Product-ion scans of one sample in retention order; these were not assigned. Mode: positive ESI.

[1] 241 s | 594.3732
{105.069, 7}
{147.083, 8}
{161.093, 5}
{175.109, 7}
{181.099, 7}
{183.115, 6}
{187.109, 8}
{209.133, 6}
{211.111, 5}
{211.147, 5}
{251.141, 5}
{253.164, 6}
{259.133, 6}
{289.179, 33}
{403.261, 5}
{427.266, 5}
{513.337, 8}
{549.359, 60}
{550.361, 12}
{559.345, 7}
{577.356, 100}
{578.357, 31}

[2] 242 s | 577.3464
{105.069, 15}
{119.086, 10}
{121.065, 11}
{143.087, 11}
{149.098, 13}
{155.088, 12}
{159.079, 11}
{161.096, 10}
{173.100, 12}
{187.111, 19}
{195.117, 16}
{207.119, 11}
{209.096, 10}
{221.131, 10}
{225.131, 16}
{251.145, 12}
{287.163, 12}
{289.179, 45}
{531.351, 16}
{549.361, 81}
{550.365, 30}
{577.354, 100}

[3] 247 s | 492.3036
{133.102, 3}
{158.955, 4}
{183.101, 4}
{186.135, 4}
{214.255, 4}
{247.032, 6}
{259.015, 4}
{270.313, 4}
{271.095, 4}
{324.164, 5}
{326.250, 4}
{328.105, 3}
{343.119, 4}
{353.201, 3}
{355.134, 10}
{355.196, 3}
{371.077, 5}
{414.135, 3}
{419.234, 4}
{474.307, 16}
{482.693, 7}
{492.310, 100}

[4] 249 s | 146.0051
{71.929, 45}
{77.983, 25}
{86.003, 30}
{86.994, 56}
{88.000, 46}
{90.948, 23}
{95.011, 100}
{95.997, 72}
{97.007, 43}
{104.015, 64}
{116.921, 34}
{118.143, 23}
{128.968, 18}

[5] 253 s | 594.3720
{131.086, 7}
{133.099, 4}
{143.084, 4}
{145.100, 4}
{161.096, 5}
{171.080, 4}
{219.116, 4}
{221.133, 4}
{223.111, 5}
{251.147, 4}
{271.167, 3}
{277.158, 3}
{289.180, 26}
{290.187, 4}
{321.183, 3}
{403.268, 3}
{513.349, 3}
{531.350, 20}
{549.361, 100}
{550.362, 30}
{577.355, 49}
{578.363, 12}

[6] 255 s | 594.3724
{135.080, 7}
{152.058, 7}
{155.091, 7}
{159.119, 8}
{179.833, 7}
{185.098, 7}
{187.113, 7}
{261.134, 8}
{275.191, 7}
{289.178, 26}
{325.194, 8}
{341.230, 6}
{403.260, 11}
{447.286, 9}
{480.291, 9}
{531.342, 23}
{549.307, 9}
{549.357, 100}
{550.369, 15}
{559.349, 7}
{577.357, 52}
{578.359, 17}

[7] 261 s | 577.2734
{103.054, 13}
{111.080, 3}
{131.049, 100}
{131.086, 3}
{132.052, 8}
{179.033, 23}
{180.038, 3}
{193.013, 4}
{193.051, 10}
{197.046, 3}
{219.030, 9}
{271.097, 4}
{284.097, 3}
{307.193, 5}
{411.217, 7}
{429.230, 9}
{437.214, 3}
{455.208, 3}
{519.235, 3}
{541.255, 5}
{559.271, 20}
{560.270, 4}

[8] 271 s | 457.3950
{71.086, 3}
{85.102, 2}
{88.076, 2}
{99.117, 2}
{109.099, 3}
{110.062, 3}
{118.050, 2}
{123.115, 2}
{127.089, 3}
{128.070, 12}
{146.053, 2}
{146.086, 5}
{183.168, 4}
{226.212, 2}
{240.234, 100}
{241.199, 4}
{241.236, 12}
{257.213, 3}
{283.251, 2}
{309.261, 2}
{345.272, 6}
{457.401, 50}

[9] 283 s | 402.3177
{71.081, 10}
{73.028, 13}
{88.027, 9}
{96.086, 8}
{100.039, 100}
{101.042, 10}
{105.033, 15}
{118.050, 27}
{127.073, 10}
{142.050, 19}
{148.075, 14}
{160.062, 29}
{164.999, 7}
{178.070, 74}
{179.075, 10}
{235.878, 8}
{271.256, 9}
{272.188, 18}
{290.204, 59}
{301.879, 7}
{310.348, 10}
{402.320, 70}

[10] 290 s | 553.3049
{79.021, 5}
{106.071, 2}
{175.019, 3}
{223.065, 2}
{225.040, 6}
{226.049, 2}
{251.048, 100}
{252.047, 6}
{269.056, 2}
{283.033, 2}
{299.035, 2}
{299.060, 3}
{307.109, 55}
{308.118, 4}
{363.174, 88}
{364.180, 14}
{365.172, 2}
{419.235, 60}
{420.236, 11}
{437.267, 3}
{475.299, 22}
{476.293, 4}

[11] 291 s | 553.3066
{79.023, 8}
{91.056, 4}
{101.007, 4}
{145.103, 3}
{147.116, 5}
{175.019, 7}
{224.062, 4}
{225.043, 7}
{226.045, 4}
{251.047, 100}
{252.052, 8}
{267.003, 5}
{299.061, 4}
{307.109, 60}
{308.114, 9}
{363.176, 86}
{364.176, 10}
{419.183, 6}
{419.238, 63}
{420.234, 10}
{475.300, 24}
{476.295, 5}

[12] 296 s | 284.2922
{92.948, 17}
{95.049, 10}
{97.948, 8}
{102.091, 11}
{102.949, 9}
{199.813, 4}
{209.190, 4}
{210.891, 8}
{228.903, 4}
{230.863, 5}
{238.874, 9}
{239.919, 10}
{243.292, 4}
{243.875, 4}
{245.071, 6}
{256.894, 5}
{261.894, 6}
{284.294, 100}

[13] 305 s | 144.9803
{108.941, 4}
{115.980, 8}
{121.966, 100}
{131.960, 23}

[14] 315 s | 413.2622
{81.070, 8}
{107.089, 16}
{107.969, 5}
{109.102, 16}
{115.083, 13}
{116.972, 6}
{119.085, 25}
{123.115, 8}
{179.103, 10}
{189.019, 18}
{192.960, 8}
{199.150, 9}
{203.189, 19}
{236.971, 8}
{243.944, 11}
{244.266, 7}
{282.240, 8}
{301.150, 18}
{311.356, 9}
{352.775, 15}
{395.292, 12}
{413.257, 100}

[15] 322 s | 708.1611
{75.041, 49}
{113.058, 44}
{224.889, 42}
{225.049, 57}
{227.038, 48}
{284.815, 59}
{287.011, 72}
{301.060, 48}
{317.194, 51}
{358.067, 100}
{363.960, 42}
{364.030, 43}
{374.102, 94}
{403.140, 40}
{433.068, 40}
{465.394, 50}
{472.362, 58}
{633.201, 55}
{655.396, 43}
{657.787, 42}
{694.228, 41}
{700.085, 41}

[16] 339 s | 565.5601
{95.084, 2}
{281.298, 13}
{282.280, 100}
{283.282, 13}
{299.308, 22}
{300.310, 4}
{309.328, 15}
{310.248, 2}
{310.311, 95}
{311.314, 17}
{312.312, 1}
{327.338, 22}
{328.342, 5}
{547.556, 1}

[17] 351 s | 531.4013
{73.025, 16}
{77.006, 36}
{82.066, 11}
{83.080, 12}
{104.999, 100}
{133.978, 12}
{174.131, 12}
{192.033, 13}
{198.180, 12}
{219.049, 13}
{224.903, 14}
{273.171, 18}
{273.786, 11}
{291.200, 17}
{310.306, 12}
{321.171, 11}
{344.995, 21}
{345.214, 25}
{348.070, 11}
{363.201, 16}
{383.271, 13}
{474.053, 22}

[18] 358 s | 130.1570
{78.011, 12}
{115.963, 10}
{116.973, 6}
{118.970, 11}
{130.160, 100}

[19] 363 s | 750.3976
{147.118, 3}
{191.143, 1}
{219.092, 1}
{331.147, 3}
{333.065, 2}
{387.212, 3}
{471.153, 2}
{487.182, 3}
{489.170, 1}
{505.196, 2}
{631.437, 1}
{637.287, 1}
{653.320, 2}
{693.353, 13}
{694.360, 6}
{695.353, 5}
{696.360, 1}
{709.384, 100}
{710.283, 1}
{710.386, 40}
{711.384, 35}
{712.382, 4}

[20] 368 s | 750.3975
{147.116, 1}
{269.097, 2}
{271.081, 2}
{331.150, 2}
{333.063, 2}
{335.061, 1}
{387.207, 3}
{487.178, 2}
{505.194, 2}
{631.432, 1}
{637.275, 1}
{653.318, 4}
{677.326, 1}
{693.348, 12}
{694.348, 5}
{695.346, 5}
{709.224, 1}
{709.258, 2}
{709.385, 100}
{710.385, 39}
{711.384, 32}
{712.385, 3}

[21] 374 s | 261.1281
{91.052, 4}
{107.052, 6}
{115.975, 7}
{116.972, 7}
{122.925, 7}
{124.937, 10}
{139.922, 6}
{145.067, 5}
{147.089, 8}
{152.984, 10}
{154.948, 6}
{170.993, 22}
{176.001, 11}
{180.990, 5}
{194.010, 13}
{200.952, 9}
{201.033, 5}
{233.001, 4}
{238.003, 7}
{238.878, 8}
{251.919, 5}
{261.130, 100}

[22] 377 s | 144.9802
{95.958, 12}
{118.960, 5}
{121.966, 100}
{131.963, 21}

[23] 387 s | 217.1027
{80.947, 18}
{112.909, 15}
{158.153, 14}
{217.103, 100}

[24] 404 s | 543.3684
{136.938, 10}
{152.953, 23}
{154.943, 14}
{157.023, 12}
{172.932, 13}
{175.030, 10}
{179.005, 11}
{180.944, 100}
{182.941, 24}
{188.990, 10}
{198.951, 11}
{208.978, 11}
{222.989, 24}
{230.995, 19}
{261.041, 9}
{329.104, 29}
{331.110, 15}
{421.149, 9}
{423.145, 10}
{459.281, 19}
{461.269, 11}
{509.153, 22}

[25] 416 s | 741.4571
{162.992, 4}
{184.885, 5}
{251.048, 6}
{307.109, 5}
{327.074, 30}
{328.085, 8}
{383.137, 37}
{384.148, 6}
{385.138, 4}
{439.200, 71}
{440.206, 23}
{495.263, 88}
{496.266, 18}
{497.274, 8}
{551.323, 39}
{552.330, 8}
{607.387, 70}
{608.334, 4}
{608.396, 18}
{663.447, 100}
{664.454, 31}
{685.458, 6}

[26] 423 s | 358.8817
{122.944, 14}
{137.928, 24}
{152.933, 15}
{153.956, 100}
{156.945, 41}
{166.945, 18}
{170.961, 30}
{185.945, 17}
{194.869, 14}
{207.927, 11}
{210.863, 24}
{224.881, 20}
{240.878, 15}
{254.887, 19}
{270.884, 66}
{271.887, 13}
{280.868, 29}
{288.893, 37}
{293.910, 13}
{298.879, 76}
{299.873, 30}
{316.888, 24}

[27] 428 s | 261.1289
{74.936, 5}
{79.018, 7}
{79.052, 4}
{107.046, 4}
{115.963, 6}
{128.067, 4}
{132.037, 3}
{147.083, 6}
{154.945, 10}
{156.958, 17}
{158.943, 4}
{161.092, 4}
{162.987, 6}
{164.110, 5}
{170.902, 4}
{170.997, 11}
{172.954, 3}
{189.087, 3}
{194.010, 9}
{219.147, 7}
{235.086, 3}
{261.133, 100}

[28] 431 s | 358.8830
{79.023, 14}
{108.983, 14}
{120.925, 14}
{137.938, 14}
{140.950, 13}
{152.950, 64}
{153.960, 46}
{155.953, 25}
{170.964, 28}
{171.890, 12}
{172.960, 13}
{195.889, 12}
{196.908, 19}
{212.861, 15}
{242.893, 12}
{252.870, 18}
{254.892, 29}
{270.888, 68}
{272.903, 19}
{280.870, 52}
{288.894, 40}
{298.884, 100}

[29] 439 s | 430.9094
{88.111, 6}
{90.972, 38}
{108.973, 12}
{109.948, 6}
{137.934, 6}
{158.960, 49}
{170.958, 10}
{183.052, 6}
{186.927, 6}
{190.913, 11}
{196.985, 9}
{214.046, 6}
{226.038, 6}
{226.947, 100}
{295.081, 6}
{297.035, 6}
{321.964, 7}
{340.157, 9}
{351.140, 6}
{359.126, 9}
{409.187, 7}
{413.240, 6}

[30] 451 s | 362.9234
{90.977, 32}
{96.942, 8}
{152.953, 9}
{153.961, 17}
{154.920, 10}
{157.953, 11}
{158.962, 100}
{163.032, 8}
{166.940, 12}
{204.871, 10}
{214.858, 8}
{226.950, 76}
{270.886, 20}
{274.882, 8}
{278.002, 10}
{295.087, 24}
{298.803, 8}
{298.884, 46}
{316.887, 10}
{319.000, 9}
{322.967, 8}
{325.002, 9}

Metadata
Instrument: Maxis II HD Bruker q-TOF
Study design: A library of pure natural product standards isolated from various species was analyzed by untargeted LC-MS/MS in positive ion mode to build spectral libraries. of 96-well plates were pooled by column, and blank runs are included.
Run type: standard
Dataset: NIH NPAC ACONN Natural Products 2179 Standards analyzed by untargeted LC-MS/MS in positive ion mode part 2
